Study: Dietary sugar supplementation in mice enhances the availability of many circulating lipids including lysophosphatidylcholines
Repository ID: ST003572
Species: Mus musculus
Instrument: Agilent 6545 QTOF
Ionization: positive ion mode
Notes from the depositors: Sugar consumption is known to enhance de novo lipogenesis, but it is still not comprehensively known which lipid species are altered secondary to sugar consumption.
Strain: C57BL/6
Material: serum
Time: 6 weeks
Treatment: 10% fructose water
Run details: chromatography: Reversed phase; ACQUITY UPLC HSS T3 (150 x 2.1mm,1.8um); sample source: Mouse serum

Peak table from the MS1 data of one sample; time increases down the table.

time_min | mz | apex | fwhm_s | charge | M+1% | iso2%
20.95 | 768.7 | 1.1e3 | 10 | 1 | 60 | -
20.95 | 699.6 | 5.4e2 | 10 | - | - | -
20.95 | 284.3 | 3.3e2 | 11 | - | - | -
20.96 | 782.7 | 4.7e2 | 7 | - | - | -
20.98 | 716.4 | 3.5e2 | 11 | - | - | -
20.98 | 748.5 | 3.3e2 | 10 | - | - | -
20.99 | 576.5 | 8.0e2 | 6 | 1 | 49 | -
20.99 | 892.5 | 3.7e2 | 37 | - | - | -
21.00 | 283.3 | 8.0e2 | 5 | - | - | -
21.03 | 878.8 | 6.9e2 | 4 | - | - | -
21.04 | 848.7 | 4.2e2 | 6 | - | - | -
21.05 | 808.6 | 1.0e3 | 13 | - | - | -
21.05 | 629.5 | 5.9e2 | 6 | - | - | -
21.05 | 943.9 | 3.2e2 | 3 | - | - | -
21.06 | 722.5 | 7.4e2 | 12 | - | - | -
21.06 | 752.6 | 6.9e2 | 12 | - | - | -
21.09 | 723.5 | 4.0e2 | 15 | - | - | -
21.11 | 727.5 | 1.2e3 | 13 | 1 | 53 | -
21.12 | 672.6 | 1.1e3 | 5 | 1 | 51 | -
21.12 | 820.6 | 3.8e2 | 6 | - | - | -
21.13 | 705.5 | 1.4e3 | 14 | 1 | 56 | -
21.13 | 650.6 | 1.0e3 | 4 | 1 | 47 | -
21.13 | 220.9 | 4.3e2 | 5 | - | - | -
21.13 | 660.5 | 4.2e2 | 9 | - | - | -
21.13 | 624.6 | 5.7e2 | 21 | 1 | 48 | -
21.13 | 744.5 | 3.6e2 | 18 | - | - | -
21.14 | 737.7 | 3.3e2 | 3 | - | - | -
21.17 | 766.7 | 6.4e2 | 4 | - | - | -
21.17 | 646.6 | 4.4e2 | 5 | - | - | -
21.17 | 216.9 | 4.0e2 | 9 | - | - | -
21.17 | 657.5 | 3.7e2 | 3 | - | - | -
21.17 | 663.5 | 3.5e2 | 9 | - | - | -
21.20 | 744.6 | 6.0e2 | 4 | - | - | -
21.21 | 793.7 | 7.3e2 | 8 | 1 | 45 | -
21.22 | 749.5 | 1.4e3 | 6 | - | - | -
21.22 | 806.7 | 5.2e2 | 7 | 1 | 66 | -
21.22 | 743.5 | 4.9e2 | 6 | - | - | -
21.23 | 744.6 | 1.0e3 | 4 | 1 | 51 | -
21.23 | 722.6 | 7.4e2 | 9 | 1 | 63 | -
21.23 | 668.7 | 5.7e2 | 4 | - | - | -
21.23 | 790.7 | 5.0e2 | 7 | - | - | -
21.23 | 725.5 | 3.8e2 | 5 | - | - | -
21.23 | 820.6 | 6.4e2 | 7 | - | - | -
21.23 | 690.6 | 5.4e2 | 6 | - | - | -
21.23 | 704.5 | 4.4e2 | 23 | - | - | -
21.23 | 748.5 | 3.3e2 | 4 | - | - | -
21.25 | 737.7 | 5.8e2 | 6 | - | - | -
21.26 | 636.6 | 1.7e3 | 6 | 1 | 54 | -
21.26 | 723.7 | 1.2e3 | 6 | 1 | 44 | -
21.26 | 618.6 | 9.4e2 | 5 | 1 | 45 | -
21.26 | 908.7 | 4.5e2 | 4 | - | - | -
21.26 | 936.6 | 3.3e2 | 4 | - | - | -
21.28 | 547.5 | 3.5e2 | 4 | - | - | -
21.31 | 765.6 | 5.5e2 | 128 | - | - | -
21.32 | 780.7 | 1.4e3 | 6 | 1 | 63 | -
21.32 | 293.2 | 1.1e3 | 5 | - | - | -
21.32 | 698.6 | 7.8e2 | 7 | 1 | 57 | -
21.32 | 696.6 | 4.6e2 | 6 | - | - | -
21.32 | 768.7 | 2.0e3 | 6 | 1 | 47 | 14
21.32 | 782.7 | 8.4e2 | 7 | - | - | -
21.32 | 663.5 | 3.5e2 | 6 | - | - | -
21.33 | 369.4 | 1.8e3 | 10 | 1 | 32 | -
21.35 | 820.6 | 1.1e3 | 7 | 1 | 60 | -
21.35 | 719.5 | 4.3e2 | 9 | - | - | -
21.36 | 725.6 | 4.3e2 | 6 | 1 | 66 | -
21.36 | 284.3 | 3.5e2 | 5 | - | - | -
21.37 | 705.6 | 6.9e2 | 12 | - | - | -
21.38 | 429.4 | 4.0e2 | 6 | - | - | -
21.38 | 716.4 | 3.6e2 | 36 | - | - | -
21.39 | 892.5 | 3.6e2 | 19 | - | - | -
21.41 | 748.5 | 3.6e2 | 7 | - | - | -
21.42 | 283.3 | 7.9e2 | 68 | - | - | -
21.42 | 647.6 | 1.2e3 | 5 | 1 | 40 | -
21.42 | 642.5 | 4.3e2 | 5 | - | - | -
21.42 | 642.6 | 3.4e2 | 3 | - | - | -
21.45 | 529.5 | 8.8e2 | 6 | - | - | -
21.45 | 641.5 | 8.6e2 | 5 | - | - | -
21.46 | 530.5 | 5.1e2 | 5 | - | - | -
21.49 | 859.3 | 1.9e3 | 5 | 1 | 81 | -
21.52 | 660.6 | 3.8e2 | 5 | - | - | -
21.54 | 671.5 | 9.9e2 | 8 | 1 | 53 | -
21.55 | 638.6 | 3.9e2 | 5 | - | - | -
21.56 | 220.9 | 3.5e2 | 2 | - | - | -
21.57 | 672.6 | 1.1e3 | 2 | - | - | -
21.57 | 227.0 | 6.6e2 | 142 | - | - | -
21.57 | 892.5 | 3.9e2 | 17 | - | - | -
21.58 | 673.6 | 8.1e2 | 2 | - | - | -
21.60 | 709.6 | 6.8e2 | 10 | 1 | 53 | -
21.61 | 605.5 | 4.4e2 | 4 | - | - | -
21.61 | 752.7 | 4.4e2 | 2 | - | - | -
21.61 | 632.6 | 1.4e3 | 3 | - | - | -
21.61 | 792.6 | 3.8e2 | 5 | - | - | -
21.62 | 484.4 | 4.7e2 | 37 | - | - | -
21.62 | 688.6 | 4.5e2 | 5 | - | - | -
21.63 | 751.8 | 1.3e3 | 5 | 1 | 53 | -
21.64 | 632.6 | 1.7e3 | 3 | 1 | 49 | 24
21.67 | 734.6 | 6.0e2 | 5 | 1 | 59 | -
21.67 | 790.7 | 4.8e2 | 8 | - | - | -
21.68 | 631.6 | 8.5e2 | 13 | - | - | -
21.69 | 725.5 | 4.0e2 | 7 | - | - | -
